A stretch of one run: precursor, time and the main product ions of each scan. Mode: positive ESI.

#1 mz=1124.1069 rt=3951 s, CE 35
642.599, 0.453
1114.976, 1.000

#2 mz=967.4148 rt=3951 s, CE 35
895.877, 1.000

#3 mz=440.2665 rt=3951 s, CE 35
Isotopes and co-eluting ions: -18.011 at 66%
268.227, 0.238
273.960, 0.153
288.059, 0.484
325.342, 0.398
365.408, 0.176
405.167, 0.391
421.739, 1.000
422.350, 0.811
423.360, 0.397
431.043, 0.156

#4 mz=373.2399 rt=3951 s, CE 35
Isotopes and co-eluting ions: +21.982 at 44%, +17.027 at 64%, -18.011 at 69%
171.104, 0.066
172.873, 0.101
179.191, 0.062
187.138, 0.150
257.194, 0.085
264.828, 0.070
271.223, 0.084
281.105, 0.095
337.368, 0.234
355.190, 1.000

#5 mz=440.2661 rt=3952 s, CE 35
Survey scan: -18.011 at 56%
295.097, 0.138
356.669, 0.109
366.675, 0.108
381.128, 0.139
387.017, 0.251
394.136, 0.122
404.877, 0.196
406.203, 0.135
422.357, 1.000
430.996, 0.216

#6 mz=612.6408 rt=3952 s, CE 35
298.322, 0.396
397.098, 0.486
402.952, 0.283
535.885, 0.357
539.723, 0.243
566.411, 0.331
576.954, 0.198
584.626, 0.219
594.355, 1.000
595.241, 0.992

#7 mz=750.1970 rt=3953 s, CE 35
693.018, 1.000

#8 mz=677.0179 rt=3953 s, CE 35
237.152, 0.288
294.182, 0.200
383.301, 0.310
397.146, 0.467
531.487, 0.141
615.422, 0.212
619.224, 0.161
622.809, 0.186
640.030, 0.405
659.563, 1.000

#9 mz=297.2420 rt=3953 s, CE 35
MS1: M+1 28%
209.266, 0.037
217.094, 0.031
219.100, 0.037
239.210, 0.023
251.115, 0.062
255.976, 0.031
261.265, 0.049
279.177, 1.000

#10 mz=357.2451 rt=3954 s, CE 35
263.113, 0.031
315.851, 0.028
321.132, 0.082
339.299, 1.000

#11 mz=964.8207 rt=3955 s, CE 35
950.647, 1.000

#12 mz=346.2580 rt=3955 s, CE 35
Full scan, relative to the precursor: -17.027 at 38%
265.168, 0.156
269.127, 0.162
275.222, 0.384
293.157, 0.379
301.126, 0.243
309.931, 0.153
310.784, 0.276
314.973, 0.394
328.065, 0.570
328.887, 1.000

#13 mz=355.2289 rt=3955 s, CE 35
185.174, 0.053
261.169, 0.037
266.990, 0.052
297.240, 0.037
309.286, 0.046
314.054, 0.475
319.340, 0.084
331.705, 0.124
337.247, 1.000
338.171, 0.054

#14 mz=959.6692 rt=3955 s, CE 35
452.149, 0.107
528.348, 0.158
609.369, 0.309
755.635, 0.383
941.166, 1.000

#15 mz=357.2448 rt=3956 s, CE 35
229.068, 0.032
230.903, 0.021
245.291, 0.049
256.781, 0.029
263.007, 0.029
303.324, 0.025
316.119, 0.048
321.159, 0.069
339.170, 1.000
340.073, 0.026

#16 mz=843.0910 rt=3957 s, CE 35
241.042, 1.000
488.321, 0.405
799.639, 0.262
805.125, 0.743
824.717, 0.909

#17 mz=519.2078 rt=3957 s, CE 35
244.914, 0.526
375.174, 0.268
409.032, 1.000
436.934, 0.311
447.224, 0.342
458.366, 0.663
481.237, 0.580
484.188, 0.267
489.016, 0.707
501.306, 0.656

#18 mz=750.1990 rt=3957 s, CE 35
582.037, 0.189
620.375, 1.000
731.540, 0.141
733.186, 0.429

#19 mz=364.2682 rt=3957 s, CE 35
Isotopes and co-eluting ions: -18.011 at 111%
139.819, 0.125
201.202, 0.109
239.927, 0.101
259.207, 0.232
304.206, 0.149
315.179, 0.579
329.336, 0.174
340.989, 0.592
346.034, 1.000
347.044, 0.309

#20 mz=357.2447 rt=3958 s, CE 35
311.281, 0.031
321.300, 0.063
339.241, 1.000

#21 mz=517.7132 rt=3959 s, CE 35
203.179, 1.000
223.865, 0.176
257.259, 0.630
269.194, 0.372
318.328, 0.233
416.295, 0.129
433.463, 0.269
458.862, 0.548
461.890, 0.479
499.542, 0.204

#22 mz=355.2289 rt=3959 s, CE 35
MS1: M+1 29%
223.048, 0.023
243.016, 0.033
255.219, 0.022
261.263, 0.033
267.078, 0.032
313.831, 0.546
319.269, 0.061
331.912, 0.068
336.716, 0.143
337.355, 1.000

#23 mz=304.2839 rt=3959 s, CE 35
113.022, 0.073
117.852, 0.113
122.093, 0.150
168.958, 0.186
213.120, 0.067
239.104, 0.073
254.777, 0.083
280.731, 0.104
286.191, 1.000
287.013, 0.235

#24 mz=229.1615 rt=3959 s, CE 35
76.982, 0.029
110.965, 0.025
147.048, 0.027
151.083, 0.086
154.841, 0.022
183.215, 0.027
193.030, 0.028
211.104, 1.000

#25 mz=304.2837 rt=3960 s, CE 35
121.897, 0.082
169.037, 0.086
256.230, 1.000
257.205, 0.027
262.908, 0.043
272.979, 0.068
283.183, 0.020

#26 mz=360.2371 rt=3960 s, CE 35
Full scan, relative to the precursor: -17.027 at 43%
147.147, 0.177
167.189, 0.395
195.222, 0.214
265.819, 0.350
289.188, 0.405
310.888, 0.296
316.277, 0.188
325.057, 0.852
342.090, 1.000
343.031, 0.542

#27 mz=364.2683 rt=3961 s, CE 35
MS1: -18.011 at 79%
150.869, 0.174
197.246, 0.133
251.081, 0.224
293.025, 0.096
294.891, 0.111
304.286, 0.098
318.211, 0.114
346.267, 1.000
347.106, 0.319
354.771, 0.169

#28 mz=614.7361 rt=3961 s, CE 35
251.066, 0.520
262.977, 1.000
577.710, 0.522

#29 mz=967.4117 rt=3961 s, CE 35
798.749, 0.964
878.438, 1.000
889.665, 0.375
950.148, 0.464

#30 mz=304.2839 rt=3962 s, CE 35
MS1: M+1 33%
117.971, 0.022
121.966, 0.064
169.056, 0.030
239.024, 0.020
256.321, 1.000
272.864, 0.037
286.290, 0.446
287.177, 0.046

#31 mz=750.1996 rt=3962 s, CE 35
242.861, 0.290
366.114, 0.349
414.271, 0.125
596.198, 0.563
668.818, 0.311
686.308, 0.248
710.817, 0.618
713.789, 0.147
732.769, 0.162
742.829, 1.000

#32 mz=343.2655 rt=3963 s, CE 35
243.154, 0.021
297.105, 0.021
325.272, 1.000

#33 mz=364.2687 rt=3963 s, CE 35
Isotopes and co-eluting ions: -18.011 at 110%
122.933, 0.150
149.129, 0.323
171.077, 0.241
285.157, 0.223
308.115, 0.117
318.977, 0.129
328.807, 0.203
332.763, 0.130
346.196, 1.000
347.224, 0.132

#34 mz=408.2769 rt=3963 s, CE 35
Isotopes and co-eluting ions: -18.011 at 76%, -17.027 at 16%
221.023, 0.154
227.173, 0.160
285.177, 0.222
341.310, 0.401
355.394, 0.649
363.404, 0.172
372.253, 0.199
373.048, 0.746
390.251, 1.000
391.156, 0.848

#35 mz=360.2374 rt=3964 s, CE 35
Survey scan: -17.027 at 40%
167.089, 0.203
168.113, 0.173
169.038, 0.140
196.974, 0.157
211.018, 0.210
225.070, 0.145
310.784, 0.188
325.131, 0.756
342.212, 1.000
343.093, 0.993

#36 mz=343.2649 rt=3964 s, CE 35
307.239, 0.057
308.279, 0.026
325.330, 1.000

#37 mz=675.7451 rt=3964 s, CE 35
270.814, 0.406
440.888, 0.209
457.509, 0.217
501.177, 0.201
503.195, 0.906
583.391, 0.193
587.278, 0.310
616.988, 0.154
639.431, 0.235
657.393, 1.000

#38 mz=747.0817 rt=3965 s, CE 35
689.961, 1.000

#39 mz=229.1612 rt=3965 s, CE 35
94.972, 0.068
146.949, 0.033
150.986, 0.052
154.886, 0.042
173.072, 0.030
193.167, 0.024
201.115, 0.043
211.034, 1.000

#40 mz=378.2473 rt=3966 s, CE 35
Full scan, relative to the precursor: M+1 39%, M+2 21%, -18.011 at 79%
110.955, 0.190
139.024, 0.165
164.876, 0.219
168.816, 0.161
229.004, 0.166
288.836, 0.331
342.007, 0.431
343.028, 0.752
360.100, 1.000
361.068, 0.614

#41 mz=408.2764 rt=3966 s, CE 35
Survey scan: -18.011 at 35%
187.005, 0.240
257.320, 0.212
303.760, 0.224
341.322, 0.269
345.004, 0.206
355.190, 0.218
367.240, 0.420
390.301, 1.000
391.221, 0.861
399.155, 0.240

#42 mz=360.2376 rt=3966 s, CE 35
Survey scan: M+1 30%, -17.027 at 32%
289.125, 0.292
293.194, 0.137
307.184, 0.119
311.181, 0.244
319.093, 0.127
324.136, 0.288
325.098, 0.379
329.195, 0.121
342.083, 1.000
343.123, 0.736

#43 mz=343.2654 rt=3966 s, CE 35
183.214, 0.024
325.232, 1.000

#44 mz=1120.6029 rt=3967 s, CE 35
778.101, 0.114
890.084, 0.751
939.471, 1.000
990.304, 0.220
1108.490, 0.958

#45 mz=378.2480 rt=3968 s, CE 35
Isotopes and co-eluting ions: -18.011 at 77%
141.153, 0.098
179.082, 0.115
183.011, 0.139
193.172, 0.097
294.177, 0.098
341.175, 0.122
342.859, 1.000
360.153, 0.635
361.069, 0.601
363.109, 0.099

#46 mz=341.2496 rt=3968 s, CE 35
159.096, 0.022
160.948, 0.024
245.125, 0.022
247.160, 0.040
255.016, 0.022
281.324, 0.038
323.294, 1.000
332.063, 0.030

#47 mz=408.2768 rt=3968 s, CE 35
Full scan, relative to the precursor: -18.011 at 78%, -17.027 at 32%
236.125, 0.128
257.065, 0.214
277.193, 0.210
285.130, 0.357
323.260, 0.365
341.224, 0.113
372.161, 0.488
380.110, 0.182
390.231, 1.000
391.352, 0.450

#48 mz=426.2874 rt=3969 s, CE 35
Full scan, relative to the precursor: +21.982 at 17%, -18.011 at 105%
151.156, 0.149
225.984, 0.128
293.264, 0.365
319.350, 0.193
366.029, 0.386
384.962, 1.000
408.227, 0.138

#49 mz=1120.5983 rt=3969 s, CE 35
669.486, 0.156
858.110, 0.354
878.273, 0.975
974.956, 0.632
990.310, 1.000
1013.798, 0.156

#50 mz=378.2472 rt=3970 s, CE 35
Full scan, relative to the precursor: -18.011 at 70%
108.907, 0.142
138.938, 0.130
170.877, 0.118
209.245, 0.132
262.046, 0.125
313.197, 0.206
328.961, 0.149
337.034, 0.156
343.002, 1.000
361.122, 0.665

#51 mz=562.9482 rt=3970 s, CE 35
270.718, 0.279
325.935, 0.103
477.323, 0.683
503.651, 0.499
515.786, 0.124
543.248, 0.435
545.001, 1.000
546.756, 0.358

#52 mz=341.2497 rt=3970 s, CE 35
121.055, 0.042
215.103, 0.027
217.107, 0.036
244.949, 0.034
279.251, 0.062
281.108, 0.037
295.154, 0.050
305.072, 0.032
314.365, 0.031
323.313, 1.000

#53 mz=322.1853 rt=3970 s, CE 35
191.790, 0.202
197.076, 0.077
201.069, 0.061
248.137, 0.114
278.074, 0.117
281.247, 0.065
286.256, 0.083
304.145, 1.000
304.835, 0.156
312.769, 0.305

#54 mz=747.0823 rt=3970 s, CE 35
466.827, 0.209
643.210, 0.498
661.089, 0.196
693.464, 1.000
728.836, 0.661

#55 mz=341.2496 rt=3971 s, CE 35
116.940, 0.032
135.048, 0.028
226.886, 0.021
267.146, 0.054
292.158, 0.022
323.229, 1.000

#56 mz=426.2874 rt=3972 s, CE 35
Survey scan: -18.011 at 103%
143.031, 0.087
159.155, 0.149
311.258, 0.349
367.010, 0.149
377.337, 0.376
385.189, 0.082
389.719, 0.092
390.379, 0.179
407.899, 1.000
409.330, 0.234

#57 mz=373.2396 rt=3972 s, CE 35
175.069, 0.061
279.319, 0.097
283.086, 0.069
327.306, 0.123
332.238, 0.074
337.368, 0.060
345.303, 0.062
354.680, 0.234
355.351, 1.000
356.226, 0.067

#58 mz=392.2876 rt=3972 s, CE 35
142.924, 0.567
149.011, 1.000
150.083, 0.257
261.001, 0.334
280.114, 0.810
343.281, 0.359
356.356, 0.252
357.000, 0.256
373.732, 0.249
374.372, 0.596

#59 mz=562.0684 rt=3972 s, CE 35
154.163, 0.613
269.155, 1.000
415.357, 0.542
435.255, 0.542
457.939, 0.713
485.264, 0.627
502.172, 0.591
515.252, 0.502
543.345, 0.567
551.952, 0.610

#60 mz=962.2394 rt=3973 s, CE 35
295.795, 0.134
823.004, 0.453
954.147, 1.000

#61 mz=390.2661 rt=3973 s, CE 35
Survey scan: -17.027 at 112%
147.184, 0.093
171.205, 0.167
183.017, 0.072
319.161, 0.144
323.337, 0.175
341.338, 0.750
355.096, 1.000
359.253, 0.258
372.310, 0.811
373.150, 0.229

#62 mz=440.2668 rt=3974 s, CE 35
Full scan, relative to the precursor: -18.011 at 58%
172.958, 0.372
277.161, 0.446
331.330, 0.443
363.982, 0.415
393.864, 0.364
398.316, 0.392
399.415, 1.000
404.966, 0.826
419.952, 0.347
421.945, 0.576

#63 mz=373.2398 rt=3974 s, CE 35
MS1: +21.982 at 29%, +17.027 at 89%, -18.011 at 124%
196.836, 0.045
218.799, 0.050
279.056, 0.118
281.330, 0.086
310.060, 0.062
326.886, 0.093
337.275, 0.211
342.724, 0.071
355.242, 1.000
356.127, 0.083

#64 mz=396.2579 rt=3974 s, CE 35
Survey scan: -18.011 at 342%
183.061, 0.222
225.025, 0.120
296.281, 0.085
304.055, 0.230
312.272, 0.096
337.677, 0.088
351.045, 0.080
360.237, 0.119
378.425, 1.000
379.429, 0.155

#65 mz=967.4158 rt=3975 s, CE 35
554.991, 0.684
639.882, 0.384
864.888, 0.657
937.700, 1.000

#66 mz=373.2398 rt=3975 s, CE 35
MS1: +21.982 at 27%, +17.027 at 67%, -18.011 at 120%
115.138, 0.063
268.887, 0.054
283.126, 0.064
306.327, 0.089
319.274, 0.057
324.221, 0.083
329.125, 0.079
337.381, 0.087
350.753, 0.052
355.093, 1.000

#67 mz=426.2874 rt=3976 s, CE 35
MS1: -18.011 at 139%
256.759, 0.541
311.251, 0.158
331.139, 0.182
369.743, 0.223
377.139, 0.148
380.090, 0.328
381.682, 0.389
396.238, 0.146
408.078, 1.000
409.339, 0.795

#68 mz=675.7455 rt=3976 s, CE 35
338.202, 0.182
441.347, 0.167
482.449, 0.332
594.213, 0.278
601.342, 1.000
608.028, 0.482
621.970, 0.393
634.216, 0.187
656.224, 0.749
657.445, 0.427

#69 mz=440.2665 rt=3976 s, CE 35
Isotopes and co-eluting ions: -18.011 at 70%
188.825, 0.196
213.147, 0.203
233.226, 0.206
263.154, 0.224
271.301, 0.278
327.940, 0.229
371.343, 0.305
404.362, 0.998
421.981, 1.000
423.416, 0.311

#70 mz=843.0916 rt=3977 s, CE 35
597.918, 0.387
609.511, 1.000
727.308, 0.468
836.555, 0.468

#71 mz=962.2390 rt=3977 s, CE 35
439.010, 0.792
917.496, 0.522
944.113, 1.000
945.145, 0.133

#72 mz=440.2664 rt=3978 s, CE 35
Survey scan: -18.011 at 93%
216.964, 0.236
220.201, 0.182
339.949, 0.167
355.174, 0.225
366.826, 0.338
399.204, 0.444
404.687, 0.430
418.155, 0.386
421.659, 1.000
431.147, 0.248

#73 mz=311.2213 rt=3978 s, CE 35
211.142, 0.024
227.080, 0.027
239.230, 0.044
251.001, 0.028
253.117, 0.037
265.121, 0.044
270.116, 0.046
275.235, 0.166
293.154, 1.000
293.861, 0.025

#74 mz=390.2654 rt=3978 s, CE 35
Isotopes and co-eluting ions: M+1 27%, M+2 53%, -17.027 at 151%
183.130, 0.041
255.029, 0.129
263.207, 0.093
275.218, 0.054
305.250, 0.054
312.980, 0.042
341.282, 1.000
355.203, 0.824
372.222, 0.595
373.261, 0.441

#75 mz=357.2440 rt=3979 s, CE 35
290.317, 0.022
315.840, 0.034
321.281, 0.082
339.233, 1.000
348.745, 0.062

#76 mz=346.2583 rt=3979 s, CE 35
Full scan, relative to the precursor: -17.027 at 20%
152.918, 0.278
177.147, 1.000
266.827, 0.564
311.061, 0.867
318.210, 0.618

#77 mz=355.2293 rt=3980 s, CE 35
174.981, 0.038
189.194, 0.053
209.142, 0.035
242.932, 0.055
261.204, 0.032
313.898, 0.449
317.790, 0.037
319.241, 0.090
337.291, 1.000
338.388, 0.048

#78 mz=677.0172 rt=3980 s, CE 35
212.269, 0.600
353.964, 0.161
357.416, 0.161
526.428, 0.718
533.086, 0.254
602.446, 1.000
619.242, 0.331
640.965, 0.652
659.174, 0.312

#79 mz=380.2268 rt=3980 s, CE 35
215.187, 0.128
292.157, 0.170
329.120, 0.160
336.226, 0.149
345.230, 0.288
357.129, 0.135
359.307, 0.223
361.076, 0.201
362.312, 1.000
363.159, 0.809

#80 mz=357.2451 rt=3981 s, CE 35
225.284, 0.028
241.138, 0.026
321.332, 0.073
339.315, 1.000

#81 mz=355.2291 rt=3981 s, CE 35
184.904, 0.053
281.334, 0.056
283.152, 0.034
298.146, 0.028
313.707, 0.525
317.252, 0.031
319.145, 0.063
337.245, 1.000
338.234, 0.053
343.399, 0.034

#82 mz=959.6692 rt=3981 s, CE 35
324.229, 0.093
363.162, 0.384
639.565, 1.000
861.017, 0.185
869.118, 0.379
900.068, 0.388
923.456, 0.729

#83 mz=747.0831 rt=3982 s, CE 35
490.399, 0.168
599.898, 0.323
648.395, 0.309
661.390, 0.750
690.492, 0.604
701.041, 0.190
708.886, 0.377
709.936, 1.000
728.565, 0.409

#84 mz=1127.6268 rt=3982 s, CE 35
764.986, 0.799
1070.972, 1.000

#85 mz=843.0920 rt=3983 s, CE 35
311.068, 0.422
690.510, 0.711
806.234, 0.889
807.266, 1.000

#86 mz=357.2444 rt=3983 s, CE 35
263.189, 0.035
315.891, 0.037
321.207, 0.065
339.228, 1.000

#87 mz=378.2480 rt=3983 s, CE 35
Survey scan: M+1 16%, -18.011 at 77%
136.919, 0.181
143.000, 0.482
233.743, 0.171
294.199, 0.350
303.067, 0.324
331.307, 0.287
339.065, 0.504
345.322, 0.193
361.779, 1.000
371.399, 0.519

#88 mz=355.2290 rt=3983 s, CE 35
237.138, 0.033
281.032, 0.061
313.846, 0.352
319.367, 0.073
337.223, 1.000
346.299, 0.021

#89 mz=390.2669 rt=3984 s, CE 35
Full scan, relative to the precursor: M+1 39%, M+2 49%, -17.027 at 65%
123.126, 0.059
161.182, 0.065
313.146, 0.162
319.285, 0.071
323.368, 0.145
341.375, 1.000
355.311, 0.857
358.951, 0.321
372.143, 0.538
373.074, 0.773

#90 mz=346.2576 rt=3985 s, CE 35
223.253, 0.364
268.970, 0.324
275.266, 1.000
293.245, 0.374
295.275, 0.319
297.130, 0.467
310.214, 0.468
315.130, 0.317
327.751, 0.866
329.307, 0.751

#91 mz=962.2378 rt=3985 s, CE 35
759.075, 0.990
818.884, 0.699
870.153, 0.853
943.802, 0.677
950.371, 1.000

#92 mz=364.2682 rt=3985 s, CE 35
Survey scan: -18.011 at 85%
112.906, 0.374
132.966, 0.376
167.077, 0.745
219.138, 0.385
235.994, 0.359
305.283, 0.549
307.110, 0.526
322.098, 0.880
329.142, 0.874
346.354, 1.000

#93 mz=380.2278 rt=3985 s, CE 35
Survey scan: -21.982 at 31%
253.075, 0.162
290.256, 0.352
295.162, 0.354
328.712, 0.249
338.964, 0.652
344.198, 1.000
344.899, 0.924
357.761, 0.313
363.283, 0.152
371.768, 0.549

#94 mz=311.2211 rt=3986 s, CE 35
126.121, 0.038
163.129, 0.053
165.013, 0.069
238.990, 0.046
240.932, 0.037
267.096, 0.146
275.156, 0.391
283.295, 0.139
291.045, 0.052
293.116, 1.000

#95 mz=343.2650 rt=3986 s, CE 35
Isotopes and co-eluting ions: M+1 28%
247.274, 0.022
257.137, 0.024
269.138, 0.022
283.249, 0.021
325.210, 1.000

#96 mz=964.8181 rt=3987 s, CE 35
509.626, 1.000
623.978, 0.696
712.321, 0.760

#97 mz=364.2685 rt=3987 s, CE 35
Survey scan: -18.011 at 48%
122.937, 0.194
186.905, 0.167
200.984, 0.154
228.894, 0.217
315.116, 0.127
322.955, 0.410
328.216, 0.272
329.287, 0.247
346.252, 1.000
347.214, 0.292

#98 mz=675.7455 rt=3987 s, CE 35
339.231, 0.199
341.132, 0.201
409.196, 0.521
589.818, 0.371
628.878, 0.222
639.681, 0.251
641.078, 0.610
652.220, 1.000
657.508, 0.739
659.280, 0.215

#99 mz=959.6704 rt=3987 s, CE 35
438.984, 0.399
833.294, 0.646
890.247, 1.000
922.609, 0.232

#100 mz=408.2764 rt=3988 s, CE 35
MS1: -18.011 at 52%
254.191, 0.381
292.884, 0.587
301.753, 0.590
345.027, 0.384
355.385, 0.298
367.897, 0.387
372.764, 0.296
388.184, 0.531
390.457, 1.000
391.366, 0.838

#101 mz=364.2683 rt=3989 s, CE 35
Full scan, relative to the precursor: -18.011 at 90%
155.009, 0.378
183.031, 0.260
199.088, 0.145
250.955, 0.163
259.304, 0.269
315.083, 0.175
323.039, 0.315
333.278, 0.262
345.326, 0.185
346.242, 1.000

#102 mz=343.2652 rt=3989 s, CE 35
153.049, 0.027
269.265, 0.042
307.366, 0.067
325.186, 1.000
326.021, 0.025

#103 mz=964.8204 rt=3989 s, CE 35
436.001, 0.592
692.344, 0.222
740.571, 0.331
884.324, 0.291
904.725, 0.254
924.340, 1.000
947.045, 0.785

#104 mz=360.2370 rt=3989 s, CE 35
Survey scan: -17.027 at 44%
136.893, 0.234
247.042, 0.159
253.206, 0.131
265.182, 0.311
271.009, 0.279
289.240, 0.349
310.963, 0.305
324.818, 1.000
342.009, 0.700
343.015, 0.707

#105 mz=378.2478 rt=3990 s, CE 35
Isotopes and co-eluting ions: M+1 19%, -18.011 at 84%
148.954, 0.163
175.117, 0.143
189.104, 0.160
230.956, 0.133
291.270, 0.193
315.252, 0.250
328.931, 0.208
343.030, 0.580
360.101, 1.000
361.046, 0.723

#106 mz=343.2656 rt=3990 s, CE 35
307.113, 0.031
325.279, 1.000

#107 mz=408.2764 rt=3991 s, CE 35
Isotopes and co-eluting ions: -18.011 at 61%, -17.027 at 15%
327.148, 0.276
354.980, 0.245
359.168, 0.259
360.785, 0.351
364.326, 0.317
372.065, 0.281
377.383, 0.363
390.435, 1.000
391.291, 0.939
399.652, 0.334

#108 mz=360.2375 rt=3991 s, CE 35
151.010, 0.137
165.058, 0.134
225.167, 0.144
257.101, 0.137
271.263, 0.288
289.222, 0.500
311.261, 0.201
324.869, 0.641
342.213, 1.000
343.025, 0.635

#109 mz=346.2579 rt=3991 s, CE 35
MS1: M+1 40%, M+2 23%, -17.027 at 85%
257.051, 0.234
275.135, 0.183
293.272, 0.287
297.101, 0.158
299.999, 0.188
305.132, 0.228
310.693, 0.159
328.268, 0.933
329.107, 1.000
331.814, 0.188

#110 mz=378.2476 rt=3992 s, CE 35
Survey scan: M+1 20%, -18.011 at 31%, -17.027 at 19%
138.998, 0.181
154.939, 0.202
288.933, 0.213
315.116, 0.178
337.004, 0.325
342.971, 0.380
344.234, 0.324
357.105, 0.183
360.151, 1.000
361.293, 0.525

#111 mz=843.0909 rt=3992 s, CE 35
363.661, 0.101
398.898, 0.041
692.635, 0.222
776.778, 0.181
779.112, 0.118
802.071, 0.060
820.566, 0.155
828.490, 1.000

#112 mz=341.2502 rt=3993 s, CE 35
126.943, 0.026
146.870, 0.031
148.957, 0.033
187.233, 0.065
189.055, 0.032
219.181, 0.044
245.239, 0.069
246.942, 0.032
284.272, 0.030
323.231, 1.000

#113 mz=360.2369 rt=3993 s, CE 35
149.182, 0.189
200.995, 0.162
209.204, 0.132
271.138, 0.167
275.127, 0.156
289.284, 0.346
311.255, 0.490
318.792, 0.285
324.966, 1.000
343.173, 0.289

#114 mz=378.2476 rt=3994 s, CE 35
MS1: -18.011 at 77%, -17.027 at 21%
113.050, 0.239
160.878, 0.132
172.946, 0.122
289.056, 0.187
291.313, 0.125
311.139, 0.126
336.920, 0.180
342.681, 0.661
360.085, 0.590
361.004, 1.000

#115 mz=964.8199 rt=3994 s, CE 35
826.180, 1.000

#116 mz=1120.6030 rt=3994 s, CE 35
337.342, 0.438
544.204, 0.292
764.456, 0.155
867.313, 0.322
1058.569, 0.123
1089.236, 1.000

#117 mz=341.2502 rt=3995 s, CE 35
135.016, 0.027
191.202, 0.031
247.206, 0.038
269.131, 0.040
305.186, 0.033
323.339, 1.000

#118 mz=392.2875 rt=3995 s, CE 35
149.009, 1.000
150.031, 0.312
166.972, 0.600
261.724, 0.346
278.882, 0.405
280.021, 0.898
343.203, 0.431
357.086, 0.417
374.193, 0.891
375.154, 0.248

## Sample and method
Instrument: LTQ-FT (Thermo Fisher Scientific)
Sample: a blank or control run
Data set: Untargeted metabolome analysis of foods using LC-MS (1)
